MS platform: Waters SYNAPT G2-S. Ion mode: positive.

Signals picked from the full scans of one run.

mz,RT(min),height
132.0811,6.90,5.6e3
281.0087,6.90,3.2e3
117.0579,6.90,3.0e3
130.0657,6.90,2.8e3
243.0441,6.90,2.7e3
633.2534,6.90,2.1e3
456.3301,6.90,1.7e3
330.2018,6.90,1.4e3
112.1127,6.96,2.5e3
102.0555,6.96,1.7e3
230.0961,6.96,9.3e2
322.1207,7.02,7.5e3
361.0609,7.02,6.8e3
638.1919,7.02,6.1e3
273.0087,7.02,5.3e3
612.3660,7.02,5.2e3
317.0927,7.02,4.3e3
219.0578,7.02,3.8e3
230.9504,7.02,3.5e3
317.0720,7.02,3.1e3
203.1499,7.02,2.3e3
436.1301,7.02,2.1e3
558.2933,7.02,1.9e3
301.0991,7.02,1.6e3
285.1808,7.02,1.5e3
233.1129,7.02,1.4e3
663.4567,7.02,1.4e3
653.3140,7.02,1.3e3
582.2957,7.02,1.1e3
640.2692,7.02,7.5e2
701.4032,7.02,7.3e2
226.0685,7.11,7.3e3
514.3327,7.11,6.2e3
144.0659,7.11,5.3e3
214.0926,7.11,4.7e3
534.2939,7.11,4.5e3
189.1347,7.11,4.2e3
239.1136,7.11,4.2e3
228.1706,7.11,3.4e3
381.2511,7.11,3.1e3
169.0977,7.11,3.1e3
308.2178,7.11,2.7e3
322.2119,7.11,2.1e3
219.1240,7.11,2.1e3
129.1392,7.11,1.8e3
248.1507,7.11,1.8e3
562.3247,7.11,1.6e3
170.0492,7.11,1.6e3
174.1238,7.11,1.6e3
298.1872,7.11,1.4e3
252.1704,7.11,1.4e3
187.1089,7.11,1.4e3
606.2892,7.11,1.3e3
190.1430,7.11,1.3e3
251.0439,7.11,1.3e3
518.3186,7.11,1.3e3
122.0716,7.11,1.2e3
290.2076,7.11,1.2e3
335.1275,7.11,1.2e3
171.1487,7.11,1.1e3
194.1171,7.11,1.0e3
209.0904,7.11,9.6e2
216.0920,7.11,6.6e2
585.2966,7.11,6.5e2
153.0229,7.11,6.2e2
371.2269,7.11,5.4e2
203.1026,7.17,7.3e3
430.3151,7.17,5.9e3
134.1181,7.17,3.7e3
137.0711,7.17,3.4e3
468.2807,7.17,2.8e3
124.0249,7.17,2.2e3
162.1123,7.17,1.9e3
664.4536,7.17,1.5e3
147.0775,7.17,1.1e3
836.2283,7.17,1.1e3
181.0962,7.17,1.1e3
204.1120,7.17,1.0e3
807.5700,7.17,1.0e3
453.2129,7.17,1.0e3
796.5229,7.17,9.6e2
530.3035,7.17,9.1e2
835.2480,7.17,9.0e2
780.5503,7.17,8.5e2
759.5696,7.17,8.0e2
547.3328,7.17,7.5e2
576.2337,7.17,5.6e2
301.2157,7.25,5.6e3
344.0667,7.25,5.3e3
591.3172,7.25,4.3e3
178.1439,7.25,2.4e3
176.1282,7.25,2.2e3
585.2874,7.25,1.2e3
687.2002,7.25,1.1e3
112.8964,7.25,1.1e3
355.1864,7.25,9.8e2
541.2575,7.25,6.6e2
323.1246,7.31,5.0e3
461.2532,7.31,3.2e3
148.1337,7.31,2.4e3
176.0660,7.31,1.5e3
421.1016,7.31,1.1e3
208.0132,7.31,1.0e3
375.1043,7.39,1.4e3
156.0781,7.39,5.4e2
132.1024,7.45,7.1e3
159.0658,7.45,4.1e3
111.0555,7.45,2.1e3
200.1285,7.45,1.3e3
171.0770,7.51,5.8e3
238.0932,7.51,4.2e3
188.0057,7.51,2.5e3
248.0267,7.51,1.6e3
359.1311,7.51,6.2e2
286.1761,7.51,4.3e2
240.1090,7.59,5.0e3
133.0322,7.59,4.2e3
261.1074,7.59,1.0e3
165.0655,7.59,8.8e2
821.3990,7.59,7.6e2
203.0815,7.59,5.8e2
464.2805,7.65,6.6e2
612.1884,7.65,5.5e2
113.0003,7.73,2.6e3
262.9490,7.73,1.3e3
209.0183,7.73,1.1e3
303.2322,7.73,9.7e2
536.1625,7.73,5.2e2
101.0173,7.78,5.5e3
433.2463,7.78,3.9e3
347.3174,7.78,2.7e3
243.0947,7.78,2.5e3
348.3251,7.78,1.3e3
226.1442,7.78,8.7e2
398.1743,7.78,7.1e2
160.9018,7.78,6.9e2
133.0868,7.78,5.0e2
232.0495,7.78,3.9e2
282.0666,7.86,6.6e3
686.2065,7.86,1.2e3
481.2792,7.86,1.1e3
212.2382,7.86,7.3e2
629.3217,7.86,5.0e2
140.0684,7.92,3.9e3
208.1699,7.92,3.8e3
256.9641,7.92,1.4e3
761.2138,7.92,1.3e3
260.0742,7.92,1.2e3
306.3069,7.92,6.4e2
293.1203,7.92,6.3e2
181.1703,7.92,5.5e2
178.1440,7.98,2.1e3
477.0542,7.98,2.0e3
440.1042,7.98,1.9e3
428.1889,7.98,1.5e3
259.1287,7.98,1.4e3
222.1700,7.98,8.2e2
415.9955,8.06,6.2e3
444.1619,8.06,5.2e3
686.0113,8.06,3.6e3
273.0062,8.06,3.6e3
812.0309,8.06,3.2e3
189.0182,8.06,1.6e3
270.0083,8.06,1.4e3
399.0217,8.06,1.4e3
147.9921,8.06,1.2e3
835.0104,8.06,1.2e3
707.9890,8.06,1.0e3
835.2414,8.06,9.2e2
165.9654,8.06,8.8e2
305.1242,8.12,4.2e3
125.0717,8.12,2.0e3
124.0251,8.12,1.7e3
614.9237,8.12,1.1e3
622.9272,8.12,7.1e2
233.0635,8.20,5.0e3
310.9662,8.20,4.1e3
174.1126,8.20,3.5e3
169.9861,8.20,2.9e3
457.9604,8.20,2.1e3
761.9179,8.20,1.9e3
212.1035,8.20,1.7e3
479.9530,8.20,1.3e3
316.9827,8.20,9.6e2
158.9971,8.20,9.4e2
374.0413,8.20,8.4e2
453.2082,8.20,8.1e2
721.5036,8.20,7.5e2
609.3008,8.26,7.2e3
348.9299,8.26,6.9e3
185.9602,8.26,6.7e3
364.9038,8.26,6.3e3
216.0545,8.26,5.5e3
245.0746,8.26,5.4e3
281.0490,8.26,5.2e3
473.9347,8.26,5.1e3
636.9042,8.26,3.9e3
332.9558,8.26,3.6e3
495.9260,8.26,3.6e3
200.1758,8.26,3.6e3
361.1398,8.26,3.5e3
137.0601,8.26,3.4e3
833.2370,8.26,3.2e3
658.8965,8.26,2.8e3
511.8988,8.26,2.8e3
620.9300,8.26,2.8e3
598.9482,8.26,2.4e3
799.8749,8.26,2.4e3
366.9025,8.26,2.3e3
355.2620,8.26,2.2e3
783.9003,8.26,2.2e3
240.1019,8.26,2.1e3
242.1603,8.26,2.1e3
642.9210,8.26,1.8e3
745.9410,8.26,1.8e3
652.8791,8.26,1.7e3
350.9272,8.26,1.6e3
491.9069,8.26,1.6e3
767.9215,8.26,1.5e3
129.1026,8.26,1.4e3
638.9006,8.26,1.3e3
821.8697,8.26,1.3e3
785.9008,8.26,1.1e3
801.8713,8.26,1.1e3
156.1500,8.26,1.1e3
660.8939,8.26,1.0e3
513.8962,8.26,9.6e2
321.1291,8.26,9.5e2
582.9796,8.26,8.9e2
409.1827,8.26,8.7e2
187.9572,8.26,8.4e2
521.1769,8.35,6.1e3
435.9799,8.35,4.2e3
451.9531,8.35,3.8e3
489.9094,8.35,3.8e3
833.0100,8.35,3.6e3
134.1179,8.35,3.5e3
326.9403,8.35,3.1e3
284.3310,8.35,2.3e3
294.9999,8.35,1.3e3
453.9507,8.35,9.8e2
205.0683,8.41,5.3e3
129.1389,8.41,4.2e3
292.2011,8.41,3.8e3
233.1492,8.41,3.4e3
255.1450,8.41,3.3e3
112.1126,8.41,2.9e3
701.9817,8.41,2.9e3
374.2314,8.41,2.4e3
385.2790,8.41,2.3e3
171.1496,8.41,2.0e3
560.9973,8.41,1.8e3
245.2332,8.41,1.2e3
664.0281,8.47,6.7e3
308.2175,8.47,5.4e3
148.0044,8.47,5.0e3
826.9973,8.47,4.3e3
228.0974,8.47,4.3e3
251.0367,8.47,4.2e3
541.0163,8.47,3.3e3
834.2373,8.47,3.0e3
189.1346,8.47,2.8e3
666.3323,8.47,2.5e3
184.0607,8.47,2.3e3
354.1062,8.47,2.1e3
212.1281,8.55,7.4e3
273.0182,8.55,6.6e3
523.0452,8.55,6.0e3
813.0270,8.55,5.9e3
524.3695,8.55,5.7e3
344.0318,8.55,5.6e3
544.3378,8.55,5.4e3
469.0466,8.55,5.1e3
366.2130,8.55,4.3e3
421.1836,8.55,4.3e3
482.2002,8.55,4.1e3
210.1128,8.55,3.6e3
411.1622,8.55,2.2e3
270.0095,8.55,2.0e3
758.5659,8.55,1.8e3
797.4165,8.61,6.7e3
130.0504,8.61,5.9e3
292.1176,8.61,5.9e3
215.1030,8.61,4.8e3
568.3385,8.61,4.4e3
522.3532,8.61,4.4e3
197.0920,8.61,3.8e3
383.2282,8.61,3.3e3
211.1080,8.61,3.2e3
155.0820,8.61,3.1e3
169.0604,8.61,3.0e3
167.0820,8.61,2.8e3
553.2395,8.61,2.6e3
463.2679,8.61,2.5e3
483.2216,8.61,2.1e3
169.0977,8.61,2.1e3
128.0711,8.61,1.9e3
513.2098,8.61,1.7e3
184.0738,8.70,6.4e3
371.1325,8.70,5.5e3
606.2880,8.70,4.9e3
173.0926,8.70,4.8e3
123.0553,8.70,4.2e3
243.0968,8.70,4.0e3
835.3709,8.70,3.9e3
264.1229,8.70,3.2e3
518.3195,8.76,7.3e3
141.0666,8.76,6.7e3
153.0662,8.76,6.6e3
291.0690,8.76,6.5e3
246.0966,8.76,6.4e3
407.0750,8.76,6.2e3
399.0906,8.76,6.0e3
219.0973,8.76,5.8e3
350.1207,8.76,5.7e3
366.0944,8.76,4.9e3
558.2942,8.76,4.5e3
233.1131,8.76,4.4e3
324.1272,8.76,4.3e3
229.1187,8.76,4.2e3
542.3202,8.76,3.7e3
562.3256,8.76,3.6e3
158.0818,8.76,3.6e3
582.2912,8.76,3.4e3
126.0554,8.76,3.3e3
546.3501,8.76,3.2e3
359.2616,8.76,2.6e3
385.1109,8.76,2.6e3
140.0696,8.76,2.5e3
468.1851,8.76,2.4e3
355.1593,8.76,2.2e3
204.0864,8.76,1.9e3
224.1269,8.76,1.4e3
430.3019,8.84,7.2e3
196.0965,8.84,5.9e3
442.1693,8.84,5.8e3
158.1290,8.84,4.4e3
240.2322,8.84,4.0e3
170.0809,8.84,1.9e3
268.2631,8.84,1.7e3
209.0920,8.90,7.5e3
109.0768,8.90,4.6e3
217.1189,8.90,4.0e3
123.0923,8.90,3.9e3
195.0765,8.90,3.6e3
280.1173,8.90,3.5e3
505.7745,8.90,3.2e3
209.0385,8.96,7.1e3
193.0645,8.96,5.8e3
376.0868,8.96,5.3e3
370.0996,8.96,4.4e3
182.9810,8.96,2.8e3
226.0605,8.96,2.5e3
228.0800,9.05,7.0e3
236.0796,9.05,6.8e3
408.0557,9.05,6.5e3
369.1881,9.05,4.6e3
626.3863,9.05,4.4e3
201.1179,9.05,3.8e3
451.1341,9.05,2.9e3
255.0919,9.05,2.7e3
113.1078,9.05,2.4e3
458.4708,9.05,1.5e3
326.3778,9.05,9.7e2
239.1137,9.19,6.1e3
225.1239,9.19,4.5e3
208.1699,9.19,4.1e3
731.3941,9.19,4.0e3
310.1759,9.19,2.9e3
797.4053,9.19,2.4e3
253.1293,9.19,1.8e3
281.0507,9.19,1.7e3
230.2485,9.19,1.7e3
120.1023,9.19,1.5e3
226.1802,9.19,1.5e3
158.1176,9.19,1.4e3
334.3384,9.19,1.1e3
256.0694,9.25,7.4e3
235.1189,9.25,5.8e3
213.1233,9.25,5.5e3
159.1134,9.25,5.0e3
112.1125,9.25,4.5e3
283.1224,9.25,3.5e3
369.2486,9.25,3.3e3
166.0868,9.25,3.0e3
492.2583,9.25,2.3e3
571.8352,9.25,2.1e3
120.0813,9.25,2.0e3
280.0958,9.25,2.0e3
169.1338,9.25,1.7e3
102.0555,9.25,1.5e3
310.1324,9.34,6.5e3
651.0522,9.34,6.0e3
188.1397,9.34,4.0e3
203.1027,9.34,3.5e3
271.9984,9.34,3.0e3
514.5335,9.34,1.4e3
361.3652,9.34,1.2e3
261.1449,9.40,5.1e3
348.0696,9.40,2.8e3
